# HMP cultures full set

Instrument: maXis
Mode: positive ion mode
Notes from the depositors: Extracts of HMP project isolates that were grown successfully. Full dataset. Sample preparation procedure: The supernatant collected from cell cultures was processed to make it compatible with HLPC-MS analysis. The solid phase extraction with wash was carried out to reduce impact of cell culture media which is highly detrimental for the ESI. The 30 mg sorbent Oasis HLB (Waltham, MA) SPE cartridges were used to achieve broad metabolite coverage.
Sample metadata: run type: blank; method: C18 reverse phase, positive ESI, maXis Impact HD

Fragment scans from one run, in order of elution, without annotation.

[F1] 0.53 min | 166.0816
mz:120.0744 int:100; mz:166.0816 int:39; mz:121.0774 int:10; mz:149.0544 int:6; mz:103.0468 int:4;
mz:131.0430 int:4

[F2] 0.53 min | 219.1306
mz:219.1303 int:100; mz:132.0959 int:83; mz:173.1245 int:62; mz:86.0873 int:45; mz:133.1003 int:16;
mz:201.1171 int:12; mz:174.1269 int:8; mz:110.0654 int:6; mz:84.0343 int:5; mz:87.0901 int:5;
mz:175.0828 int:4; mz:107.0432 int:3; mz:130.0523 int:3; mz:158.0537 int:3

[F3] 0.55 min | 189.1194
mz:143.1119 int:100; mz:132.0945 int:67; mz:86.0876 int:66; mz:189.1184 int:17; mz:144.1168 int:6;
mz:133.1003 int:5; mz:75.0452 int:4

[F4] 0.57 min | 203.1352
mz:132.0956 int:100; mz:203.1358 int:36; mz:86.0880 int:34; mz:157.1283 int:30; mz:133.1010 int:7

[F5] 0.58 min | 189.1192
mz:132.0958 int:100; mz:143.1123 int:59; mz:86.0877 int:46; mz:189.1186 int:36; mz:171.1086 int:6;
mz:133.0999 int:6; mz:87.0923 int:5; mz:144.1167 int:4

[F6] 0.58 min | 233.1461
mz:233.1461 int:100; mz:132.0971 int:65; mz:86.0886 int:49; mz:187.1414 int:44; mz:215.1334 int:24;
mz:75.0503 int:11; mz:169.1264 int:8; mz:87.0916 int:7; mz:133.0980 int:6; mz:188.1375 int:5;
mz:192.0258 int:5; mz:146.0202 int:5; mz:149.1052 int:5; mz:93.0369 int:4; mz:88.0327 int:4;
mz:113.1034 int:4; mz:84.0348 int:4; mz:110.0155 int:4; mz:84.0721 int:4; mz:126.0456 int:3;
mz:166.0558 int:3; mz:115.0508 int:3

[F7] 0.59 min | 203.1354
mz:132.0958 int:100; mz:86.0887 int:56; mz:203.1363 int:34; mz:157.1270 int:17; mz:185.1250 int:3

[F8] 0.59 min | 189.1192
mz:132.0958 int:100; mz:86.0885 int:50; mz:143.1120 int:49; mz:189.1189 int:30; mz:133.0982 int:9;
mz:171.1081 int:5; mz:144.1130 int:5; mz:87.0924 int:4

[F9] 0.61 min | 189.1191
mz:132.0956 int:100; mz:143.1121 int:66; mz:86.0880 int:62; mz:189.1216 int:36; mz:133.1039 int:7;
mz:142.0512 int:5; mz:171.1022 int:5; mz:84.0719 int:4; mz:128.9424 int:3; mz:147.9615 int:3;
mz:159.9631 int:3; mz:133.0246 int:3; mz:176.0046 int:3

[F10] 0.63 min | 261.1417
mz:84.0361 int:100; mz:110.0636 int:57; mz:86.0882 int:53; mz:243.1292 int:53; mz:227.1093 int:48;
mz:197.1235 int:39; mz:132.0955 int:28; mz:102.0474 int:18; mz:199.1091 int:17; mz:244.1345 int:13;
mz:169.0557 int:12; mz:210.1021 int:9; mz:143.1110 int:7; mz:251.1489 int:6; mz:83.0528 int:5;
mz:133.1001 int:5; mz:223.1477 int:5; mz:198.1281 int:5; mz:225.1161 int:4; mz:111.0628 int:3;
mz:245.1382 int:3

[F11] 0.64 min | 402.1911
mz:84.0720 int:100; mz:148.0549 int:87; mz:235.0905 int:42; mz:393.1884 int:35; mz:129.0965 int:35;
mz:332.1419 int:30; mz:102.0462 int:27; mz:84.0364 int:22; mz:130.0441 int:21; mz:355.1628 int:15;
mz:217.0788 int:15; mz:101.1006 int:13; mz:258.1421 int:11; mz:314.1323 int:11; mz:373.1696 int:10;
mz:384.6759 int:10; mz:185.0854 int:9; mz:375.6660 int:9; mz:240.1308 int:7; mz:285.1497 int:7;
mz:241.1176 int:7; mz:393.6867 int:7

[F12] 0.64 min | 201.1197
mz:173.1246 int:100; mz:201.1170 int:93; mz:86.0877 int:75; mz:132.0922 int:22; mz:128.1036 int:18;
mz:128.9517 int:14; mz:102.0531 int:12; mz:184.1067 int:12; mz:197.0020 int:9; mz:127.0903 int:8;
mz:146.9525 int:8; mz:173.0900 int:8; mz:194.0197 int:8; mz:138.0840 int:7; mz:126.0325 int:7;
mz:156.0587 int:7; mz:142.0546 int:6; mz:131.9659 int:6; mz:183.1078 int:5

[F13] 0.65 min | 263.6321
mz:84.0357 int:100; mz:110.0645 int:93; mz:227.1098 int:57; mz:86.0884 int:30; mz:143.1121 int:14;
mz:199.1098 int:12; mz:141.0604 int:10; mz:169.0556 int:10; mz:102.0468 int:9; mz:210.1036 int:8;
mz:251.1468 int:7; mz:228.1109 int:7; mz:166.0555 int:6; mz:209.1023 int:5; mz:113.0636 int:5;
mz:111.0641 int:4; mz:90.0465 int:4; mz:85.0372 int:4; mz:181.1041 int:4; mz:245.1397 int:4;
mz:83.0521 int:3; mz:156.0724 int:3

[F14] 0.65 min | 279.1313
mz:136.0699 int:100; mz:116.0641 int:79; mz:279.1303 int:24; mz:91.0454 int:16; mz:119.0442 int:12;
mz:137.0738 int:11; mz:147.0387 int:5; mz:117.0681 int:4; mz:262.1079 int:3

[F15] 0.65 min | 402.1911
mz:148.0559 int:100; mz:84.0722 int:96; mz:102.0465 int:42; mz:373.1694 int:40; mz:332.1447 int:40;
mz:235.0894 int:34; mz:129.0956 int:29; mz:217.0793 int:20; mz:84.0358 int:20; mz:384.1829 int:19;
mz:393.1870 int:18; mz:130.0406 int:16; mz:375.6672 int:15; mz:393.6870 int:13; mz:230.1463 int:12;
mz:185.0849 int:10; mz:355.1524 int:10; mz:231.1683 int:10; mz:245.0652 int:10; mz:218.0814 int:10;
mz:296.1258 int:10; mz:153.0974 int:9

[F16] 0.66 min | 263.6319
mz:110.0640 int:100; mz:84.0361 int:89; mz:227.1112 int:54; mz:86.0879 int:30; mz:102.0467 int:13;
mz:141.0605 int:12; mz:228.1124 int:9; mz:111.0682 int:9; mz:169.0552 int:8; mz:199.1081 int:7;
mz:113.0656 int:6; mz:166.0576 int:6; mz:244.1343 int:6; mz:143.1141 int:5; mz:209.0975 int:5;
mz:90.0488 int:5; mz:93.0344 int:5; mz:83.0492 int:5; mz:210.0993 int:4; mz:232.1180 int:4;
mz:251.1478 int:4; mz:255.1250 int:4

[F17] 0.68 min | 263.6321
mz:110.0647 int:100; mz:84.0366 int:93; mz:227.1112 int:73; mz:86.0876 int:30; mz:157.1274 int:24;
mz:102.0466 int:16; mz:199.1115 int:15; mz:244.1626 int:14; mz:156.0681 int:11; mz:210.1034 int:11;
mz:228.1202 int:10; mz:83.0519 int:9; mz:85.0403 int:8; mz:143.1100 int:8; mz:185.1255 int:8;
mz:255.1293 int:8; mz:141.0578 int:7; mz:161.0903 int:7; mz:199.1346 int:5; mz:130.0456 int:5;
mz:251.1518 int:5; mz:120.0731 int:5

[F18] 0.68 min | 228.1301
mz:211.1038 int:100; mz:86.0883 int:55; mz:141.0962 int:47; mz:113.1001 int:21; mz:169.0920 int:20;
mz:116.0652 int:13; mz:228.1284 int:13; mz:85.0315 int:11; mz:212.1072 int:10; mz:113.0266 int:5;
mz:131.0419 int:3; mz:170.0945 int:3

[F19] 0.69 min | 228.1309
mz:211.1021 int:100; mz:141.0979 int:48; mz:86.0874 int:47; mz:116.0637 int:30; mz:113.1006 int:20;
mz:169.0896 int:19; mz:212.1035 int:12; mz:85.0344 int:7; mz:183.1480 int:3; mz:87.0902 int:3

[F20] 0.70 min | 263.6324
mz:84.0341 int:100; mz:227.1065 int:69; mz:110.0630 int:67; mz:86.0877 int:58; mz:228.1116 int:20;
mz:111.0649 int:18; mz:157.1257 int:17; mz:84.0706 int:14; mz:102.0481 int:12; mz:244.1624 int:11;
mz:223.1479 int:10; mz:117.0728 int:10; mz:234.1245 int:10; mz:126.0541 int:10; mz:219.1158 int:9;
mz:225.0714 int:9; mz:251.1552 int:9; mz:254.1557 int:9; mz:181.0976 int:9; mz:199.1147 int:8;
mz:236.1204 int:8; mz:143.1149 int:8

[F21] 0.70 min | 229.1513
mz:229.1518 int:100; mz:86.0879 int:36; mz:211.1041 int:28; mz:116.0637 int:18; mz:141.0960 int:11;
mz:212.1052 int:4; mz:169.0914 int:3; mz:183.1451 int:2; mz:113.0992 int:2; mz:185.1591 int:2;
mz:85.0312 int:1; mz:113.0258 int:1

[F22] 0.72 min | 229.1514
mz:229.1510 int:100; mz:86.0886 int:18; mz:116.0642 int:14; mz:211.1050 int:9; mz:169.0934 int:2;
mz:141.0975 int:2; mz:183.1463 int:2; mz:212.1049 int:1; mz:117.0687 int:1; mz:113.1004 int:1;
mz:87.0948 int:1; mz:184.1479 int:1; mz:114.0873 int:1

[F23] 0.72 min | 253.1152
mz:166.0824 int:100; mz:120.0748 int:70; mz:207.1074 int:38; mz:253.1170 int:24; mz:121.0755 int:9;
mz:167.0849 int:9; mz:103.0452 int:8; mz:110.0650 int:8; mz:168.0883 int:6; mz:84.0360 int:4;
mz:118.0528 int:4; mz:107.0429 int:3; mz:183.9156 int:3

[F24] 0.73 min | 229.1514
mz:229.1511 int:100; mz:86.0876 int:23; mz:116.0636 int:22; mz:211.1034 int:7; mz:183.1443 int:3;
mz:141.0974 int:2; mz:129.0923 int:2; mz:117.0638 int:1; mz:132.0947 int:1; mz:85.0316 int:1;
mz:169.0891 int:1; mz:181.0901 int:1; mz:199.1134 int:1; mz:194.9452 int:1

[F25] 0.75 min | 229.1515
mz:229.1514 int:100; mz:116.0637 int:63; mz:86.0884 int:44; mz:84.0726 int:4; mz:211.1046 int:3;
mz:87.0887 int:3; mz:183.1413 int:3; mz:132.0991 int:3; mz:181.0898 int:2; mz:117.0661 int:2

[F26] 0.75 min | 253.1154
mz:166.0797 int:100; mz:120.0742 int:85; mz:253.1115 int:31; mz:207.1084 int:20; mz:121.0766 int:18;
mz:225.0967 int:13; mz:235.1078 int:11; mz:85.0202 int:10; mz:167.0798 int:10; mz:233.1220 int:10;
mz:167.1130 int:9; mz:229.0435 int:9; mz:132.0742 int:8; mz:139.0951 int:8; mz:88.0330 int:7;
mz:107.0438 int:6; mz:98.0532 int:6; mz:162.0808 int:6; mz:110.0704 int:6; mz:158.1151 int:6;
mz:212.1023 int:6; mz:126.0387 int:6

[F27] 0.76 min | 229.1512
mz:229.1514 int:100; mz:116.0642 int:96; mz:86.0874 int:70; mz:132.0957 int:10; mz:87.0957 int:5;
mz:211.1037 int:5; mz:185.1558 int:3; mz:141.9513 int:3

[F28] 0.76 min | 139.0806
mz:139.0809 int:100; mz:121.0695 int:37; mz:109.0682 int:11; mz:94.0559 int:4; mz:107.0546 int:3;
mz:96.0586 int:3; mz:122.0716 int:2; mz:111.0488 int:2; mz:88.9461 int:1

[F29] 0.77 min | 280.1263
mz:246.0732 int:100; mz:120.0740 int:97; mz:221.0860 int:81; mz:200.0633 int:60; mz:136.0691 int:45;
mz:91.0442 int:41; mz:166.0813 int:38; mz:87.0464 int:37; mz:182.0535 int:33; mz:154.0602 int:30;
mz:116.0635 int:29; mz:247.0753 int:24; mz:175.0870 int:23; mz:131.0422 int:18; mz:263.1009 int:17;
mz:228.0583 int:17; mz:157.0562 int:17; mz:234.2301 int:12; mz:271.1681 int:12; mz:245.1116 int:11;
mz:103.0471 int:11; mz:248.0724 int:11

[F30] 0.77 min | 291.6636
mz:260.1464 int:100; mz:129.0954 int:97; mz:84.0359 int:93; mz:191.1112 int:70; mz:84.0738 int:47;
mz:120.0737 int:37; mz:215.1327 int:36; mz:240.1295 int:28; mz:118.0792 int:28; mz:240.0971 int:23;
mz:223.1020 int:18; mz:86.0881 int:16; mz:283.1539 int:16; mz:180.0751 int:16; mz:121.0762 int:14;
mz:226.1521 int:13; mz:167.0681 int:12; mz:241.1365 int:11; mz:203.1170 int:11; mz:276.1289 int:11;
mz:219.1196 int:10; mz:181.1316 int:9

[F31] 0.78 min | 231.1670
mz:86.0883 int:100; mz:231.1669 int:62; mz:132.0971 int:23; mz:185.1585 int:15; mz:87.0926 int:8;
mz:116.0642 int:7; mz:118.0789 int:4; mz:186.1612 int:3

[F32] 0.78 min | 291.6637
mz:215.1341 int:100; mz:120.0736 int:82; mz:260.1481 int:71; mz:84.0351 int:62; mz:129.0958 int:60;
mz:191.1139 int:47; mz:84.0705 int:35; mz:118.0821 int:22; mz:240.1347 int:22; mz:219.1317 int:20;
mz:129.0617 int:17; mz:86.0861 int:16; mz:239.1463 int:16; mz:165.0986 int:16; mz:139.0796 int:15;
mz:261.1479 int:14; mz:283.1479 int:13; mz:169.1268 int:13; mz:187.1452 int:13; mz:241.0361 int:12;
mz:143.0669 int:12; mz:258.1399 int:12

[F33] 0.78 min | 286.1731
mz:116.0648 int:100; mz:143.1124 int:72; mz:110.0654 int:43; mz:171.1065 int:37; mz:117.0672 int:27;
mz:120.0744 int:21; mz:212.1123 int:16; mz:155.0757 int:14; mz:144.1160 int:12; mz:269.0867 int:12;
mz:144.0851 int:12; mz:116.0415 int:11; mz:196.0812 int:11; mz:258.1436 int:11; mz:95.0538 int:10;
mz:143.0889 int:10; mz:96.0354 int:10; mz:236.0856 int:9; mz:91.0483 int:8; mz:112.0803 int:8;
mz:121.0641 int:8; mz:133.0843 int:8

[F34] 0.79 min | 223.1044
mz:166.0809 int:100; mz:120.0737 int:79; mz:177.0982 int:34; mz:223.1054 int:22; mz:167.0863 int:8;
mz:121.0771 int:7; mz:86.0886 int:5; mz:103.0453 int:5; mz:178.1042 int:4; mz:159.9646 int:3

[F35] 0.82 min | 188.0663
mz:188.0661 int:100; mz:146.0542 int:92; mz:118.0584 int:44; mz:144.0747 int:28; mz:143.0670 int:27;
mz:170.0553 int:12; mz:115.0469 int:10; mz:147.0571 int:9; mz:142.0590 int:8; mz:119.0637 int:4;
mz:117.0603 int:3

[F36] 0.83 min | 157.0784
mz:157.0786 int:100; mz:132.0743 int:21; mz:142.0605 int:10; mz:130.0606 int:5; mz:131.0694 int:3;
mz:132.9721 int:2; mz:115.0467 int:2; mz:143.0703 int:2; mz:117.0468 int:2; mz:132.0382 int:1;
mz:140.0690 int:1; mz:128.9427 int:1

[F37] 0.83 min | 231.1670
mz:86.0877 int:100; mz:231.1671 int:25; mz:116.0666 int:15; mz:117.0661 int:9; mz:185.1623 int:8;
mz:87.0917 int:5; mz:212.1097 int:5; mz:118.0782 int:5; mz:87.0812 int:4; mz:96.0851 int:4;
mz:179.0988 int:4; mz:212.0404 int:3; mz:184.1139 int:3; mz:229.1273 int:3

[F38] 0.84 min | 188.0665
mz:188.0663 int:100; mz:146.0544 int:77; mz:118.0584 int:32; mz:144.0747 int:22; mz:143.0670 int:17;
mz:170.0558 int:8; mz:115.0473 int:8; mz:142.0588 int:8; mz:147.0576 int:6; mz:117.0520 int:4;
mz:119.0626 int:3; mz:91.0471 int:2

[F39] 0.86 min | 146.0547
mz:146.0543 int:100; mz:118.0582 int:67; mz:91.0450 int:9; mz:117.0505 int:8; mz:119.0615 int:4;
mz:84.0384 int:2; mz:144.0736 int:2

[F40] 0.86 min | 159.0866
mz:159.0867 int:100; mz:132.0738 int:29; mz:115.0482 int:10; mz:130.0575 int:8; mz:142.0594 int:7;
mz:117.0468 int:6; mz:140.0413 int:5; mz:118.0577 int:4; mz:131.0656 int:3; mz:143.0610 int:2;
mz:128.9444 int:2; mz:118.9355 int:2; mz:108.9493 int:2; mz:90.9486 int:2; mz:141.9530 int:2;
mz:89.9329 int:1; mz:115.0886 int:1; mz:122.9796 int:1; mz:74.9438 int:1; mz:124.9976 int:1;
mz:129.9675 int:1; mz:116.0359 int:1

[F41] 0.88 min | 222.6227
mz:130.0417 int:100; mz:173.1235 int:94; mz:84.0351 int:71; mz:86.0898 int:25; mz:128.1046 int:20;
mz:120.0775 int:19; mz:201.1219 int:14; mz:160.0959 int:14; mz:147.0562 int:13; mz:115.0831 int:13;
mz:138.1222 int:12; mz:134.9256 int:11; mz:177.1089 int:11; mz:86.0198 int:10; mz:147.0813 int:9;
mz:100.1045 int:8; mz:101.0489 int:8; mz:183.0459 int:8; mz:197.1263 int:8; mz:102.0461 int:8;
mz:153.0979 int:7; mz:167.0785 int:7

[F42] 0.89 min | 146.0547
mz:146.0551 int:100; mz:118.0579 int:75; mz:119.0607 int:11; mz:91.0499 int:8; mz:130.0423 int:8;
mz:144.0720 int:8; mz:117.0582 int:6; mz:109.0573 int:5; mz:127.0315 int:5; mz:84.9525 int:4;
mz:143.0627 int:4

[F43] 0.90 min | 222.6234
mz:84.0357 int:100; mz:173.1227 int:93; mz:130.0438 int:74; mz:115.0797 int:26; mz:86.0877 int:25;
mz:201.1193 int:23; mz:128.1013 int:16; mz:200.1077 int:10; mz:137.1108 int:7; mz:190.1153 int:7;
mz:159.9688 int:7; mz:181.0925 int:7; mz:166.1195 int:7; mz:214.1105 int:7; mz:131.0463 int:6;
mz:101.0637 int:6; mz:131.9701 int:6; mz:201.0363 int:6; mz:177.1115 int:5; mz:138.1247 int:5;
mz:194.1171 int:5; mz:141.0981 int:5

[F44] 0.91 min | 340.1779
mz:110.0636 int:100; mz:244.1256 int:100; mz:155.0875 int:60; mz:266.1213 int:60; mz:147.0711 int:50;
mz:323.1435 int:45; mz:86.0872 int:42; mz:227.1018 int:41; mz:249.0959 int:30; mz:288.1047 int:28;
mz:130.0432 int:19; mz:305.1324 int:15; mz:176.0762 int:14; mz:84.0352 int:14; mz:221.0960 int:12;
mz:205.1190 int:12; mz:267.1260 int:12; mz:248.1112 int:11; mz:226.1188 int:11; mz:287.1194 int:10;
mz:299.1679 int:9; mz:101.0639 int:8

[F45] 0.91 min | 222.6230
mz:130.0432 int:100; mz:84.0362 int:43; mz:173.1226 int:41; mz:201.1169 int:36; mz:86.0890 int:35;
mz:136.0895 int:28; mz:115.0794 int:22; mz:141.9503 int:13; mz:156.1047 int:12; mz:202.1200 int:10;
mz:101.0635 int:10; mz:128.1052 int:10; mz:93.0509 int:8; mz:127.0812 int:8; mz:113.9522 int:8;
mz:150.0251 int:7; mz:177.1060 int:7; mz:148.9756 int:6; mz:182.9797 int:6; mz:159.9651 int:6;
mz:123.0816 int:5; mz:147.0737 int:5

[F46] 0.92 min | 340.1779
mz:244.1254 int:100; mz:110.0637 int:81; mz:227.0980 int:58; mz:323.1460 int:52; mz:147.0706 int:50;
mz:266.1212 int:44; mz:155.0880 int:35; mz:86.0885 int:30; mz:130.0422 int:20; mz:84.0356 int:15;
mz:249.0972 int:15; mz:305.1311 int:13; mz:288.1049 int:12; mz:245.1321 int:11; mz:115.0781 int:10;
mz:267.1307 int:9; mz:186.0820 int:9; mz:101.0619 int:9; mz:226.1156 int:8; mz:287.1248 int:7;
mz:271.1738 int:7; mz:299.1707 int:7

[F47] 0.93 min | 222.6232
mz:130.0437 int:100; mz:84.0358 int:39; mz:173.1270 int:29; mz:86.0883 int:20; mz:101.0655 int:8;
mz:85.0368 int:8; mz:201.1175 int:7; mz:87.0479 int:7; mz:147.0725 int:6; mz:171.0741 int:6;
mz:136.0852 int:5; mz:174.1277 int:5; mz:176.0624 int:5; mz:196.0313 int:4; mz:115.0883 int:4;
mz:178.1100 int:4; mz:113.9797 int:4; mz:136.0695 int:4; mz:165.0898 int:4; mz:199.0988 int:4;
mz:126.0872 int:3; mz:190.1345 int:3

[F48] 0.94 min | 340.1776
mz:110.0637 int:100; mz:244.1255 int:94; mz:323.1426 int:65; mz:266.1219 int:50; mz:147.0708 int:46;
mz:227.0966 int:35; mz:86.0885 int:35; mz:84.0351 int:20; mz:155.0863 int:20; mz:288.1087 int:18;
mz:324.1443 int:14; mz:249.0920 int:13; mz:305.1338 int:12; mz:120.0718 int:11; mz:130.0437 int:11;
mz:101.0627 int:11; mz:115.0787 int:11; mz:111.0648 int:10; mz:267.1359 int:8; mz:248.1115 int:8;
mz:289.1193 int:6; mz:299.1744 int:6

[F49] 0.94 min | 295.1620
mz:86.0879 int:100; mz:120.0732 int:19; mz:277.1140 int:11; mz:119.0429 int:9; mz:182.0797 int:8;
mz:84.0344 int:6; mz:102.0473 int:6; mz:166.0805 int:6; mz:136.0717 int:5; mz:247.0810 int:5;
mz:165.0518 int:5; mz:231.1089 int:5; mz:186.0877 int:4; mz:110.0641 int:4; mz:279.1464 int:4;
mz:259.0992 int:4; mz:238.0790 int:3; mz:124.0808 int:3; mz:269.1587 int:3

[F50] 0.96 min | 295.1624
mz:86.0876 int:100; mz:136.0725 int:19; mz:120.0739 int:19; mz:182.0796 int:16; mz:110.0652 int:12;
mz:166.0815 int:12; mz:231.1089 int:10; mz:84.0344 int:10; mz:166.0544 int:10; mz:295.1596 int:9;
mz:87.0938 int:9; mz:277.1132 int:9; mz:177.0968 int:6; mz:106.0598 int:5; mz:223.0516 int:5;
mz:89.0290 int:5; mz:183.1535 int:5; mz:154.0799 int:4; mz:108.0506 int:4; mz:270.1400 int:4;
mz:293.1580 int:4; mz:127.1209 int:4

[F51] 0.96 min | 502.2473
mz:187.1035 int:100; mz:243.1080 int:14; mz:298.1387 int:10; mz:217.0766 int:9; mz:188.1040 int:9;
mz:132.0724 int:6; mz:171.0750 int:5; mz:130.0437 int:5; mz:203.1010 int:5; mz:126.0462 int:5;
mz:87.0467 int:4; mz:102.0466 int:4; mz:372.1535 int:4; mz:181.0560 int:4; mz:469.1863 int:4;
mz:199.0676 int:4; mz:170.1554 int:3; mz:245.1105 int:3; mz:196.0112 int:3; mz:310.1036 int:3;
mz:115.0409 int:3

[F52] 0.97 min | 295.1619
mz:86.0872 int:100; mz:120.0749 int:17; mz:295.1617 int:13; mz:231.1084 int:12; mz:182.0742 int:10;
mz:166.0584 int:8; mz:269.1557 int:6; mz:199.1007 int:5; mz:202.0248 int:5; mz:166.0868 int:5;
mz:119.0495 int:5; mz:138.0646 int:5; mz:279.1432 int:5; mz:165.0467 int:5; mz:123.0402 int:4;
mz:249.0324 int:4; mz:186.0837 int:4; mz:185.1602 int:4; mz:87.0903 int:4; mz:93.0391 int:4;
mz:110.0408 int:4; mz:277.1138 int:4

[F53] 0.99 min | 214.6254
mz:130.0433 int:100; mz:84.0357 int:81; mz:86.0886 int:55; mz:157.1273 int:29; mz:185.1216 int:25;
mz:115.0801 int:24; mz:195.1106 int:12; mz:116.0697 int:12; mz:183.1035 int:9; mz:207.0849 int:9;
mz:131.0570 int:9; mz:213.1143 int:9; mz:84.0711 int:8; mz:181.0335 int:8; mz:133.0909 int:8;
mz:178.1049 int:7; mz:187.1214 int:7; mz:198.1536 int:7; mz:166.1182 int:7; mz:128.0937 int:7;
mz:153.0941 int:7; mz:170.0891 int:7

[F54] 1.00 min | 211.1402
mz:211.1392 int:100; mz:86.0861 int:14; mz:154.0682 int:11; mz:114.0823 int:8; mz:98.0514 int:6;
mz:112.0696 int:5; mz:120.0480 int:4; mz:150.0606 int:4; mz:171.1089 int:4; mz:138.1241 int:4;
mz:136.9343 int:3; mz:149.9299 int:3; mz:84.9533 int:3; mz:103.0460 int:3; mz:152.1120 int:3;
mz:194.8467 int:3; mz:168.0996 int:2; mz:183.1497 int:2; mz:155.1473 int:2; mz:195.8826 int:2;
mz:198.9797 int:2

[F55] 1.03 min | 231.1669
mz:231.1668 int:100; mz:86.0875 int:32; mz:132.0962 int:25; mz:117.0683 int:18; mz:185.1589 int:18;
mz:116.0634 int:11; mz:87.0890 int:10; mz:133.0938 int:4; mz:118.0687 int:4; mz:88.0288 int:4;
mz:213.1504 int:4; mz:181.1031 int:3; mz:212.1188 int:3; mz:214.1421 int:3; mz:216.0904 int:3;
mz:214.0810 int:3; mz:130.9955 int:3; mz:196.1286 int:3; mz:229.1574 int:3; mz:114.9280 int:3;
mz:115.0814 int:3; mz:130.0453 int:2

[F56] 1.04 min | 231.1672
mz:231.1678 int:100; mz:86.0876 int:91; mz:116.0623 int:50; mz:132.0961 int:40; mz:87.0900 int:16;
mz:169.0472 int:16; mz:227.9538 int:13; mz:158.0767 int:13; mz:215.0801 int:13; mz:141.0917 int:11;
mz:225.0322 int:11; mz:133.0948 int:10; mz:167.1130 int:10; mz:172.0471 int:10; mz:117.0650 int:9;
mz:229.1509 int:9; mz:216.1303 int:7; mz:171.1096 int:7; mz:117.9287 int:6; mz:81.9468 int:5;
mz:158.9513 int:4

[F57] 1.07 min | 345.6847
mz:134.0375 int:100; mz:84.0721 int:91; mz:88.0299 int:76; mz:129.0941 int:56; mz:249.0699 int:43;
mz:205.0993 int:36; mz:343.2300 int:33; mz:242.1824 int:27; mz:281.1903 int:27; mz:215.0918 int:26;
mz:167.1145 int:23; mz:110.0639 int:22; mz:84.0361 int:21; mz:189.0282 int:21; mz:227.1219 int:19;
mz:224.1705 int:18; mz:76.9083 int:16; mz:103.0383 int:15; mz:182.1044 int:15; mz:238.1128 int:15;
mz:296.1882 int:15; mz:85.0746 int:15

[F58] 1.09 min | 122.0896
mz:105.0626 int:100; mz:122.0898 int:49; mz:103.0451 int:14; mz:106.0732 int:11; mz:79.0421 int:7;
mz:95.0549 int:7; mz:99.9387 int:5; mz:113.9585 int:5; mz:105.0395 int:4

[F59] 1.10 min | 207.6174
mz:84.0365 int:100; mz:130.0445 int:74; mz:86.0908 int:39; mz:143.1119 int:33; mz:132.0555 int:22;
mz:115.0831 int:20; mz:189.0470 int:18; mz:81.0371 int:15; mz:160.0440 int:15; mz:131.0611 int:14;
mz:147.0699 int:13; mz:90.0079 int:13; mz:143.0915 int:13; mz:119.0735 int:12; mz:149.1017 int:12;
mz:188.0366 int:12; mz:159.0921 int:11; mz:116.0875 int:11; mz:199.1020 int:11; mz:164.0897 int:10;
mz:85.0478 int:10; mz:188.9923 int:10

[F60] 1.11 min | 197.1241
mz:197.1261 int:100; mz:124.1042 int:18; mz:153.1080 int:7; mz:164.0787 int:6; mz:140.1319 int:6;
mz:139.0464 int:5; mz:130.0434 int:5; mz:98.0608 int:5; mz:127.9935 int:5; mz:129.0557 int:5;
mz:147.0474 int:5; mz:154.0697 int:5; mz:100.0657 int:4; mz:91.0479 int:4; mz:153.0650 int:4;
mz:163.0414 int:4; mz:125.9561 int:3
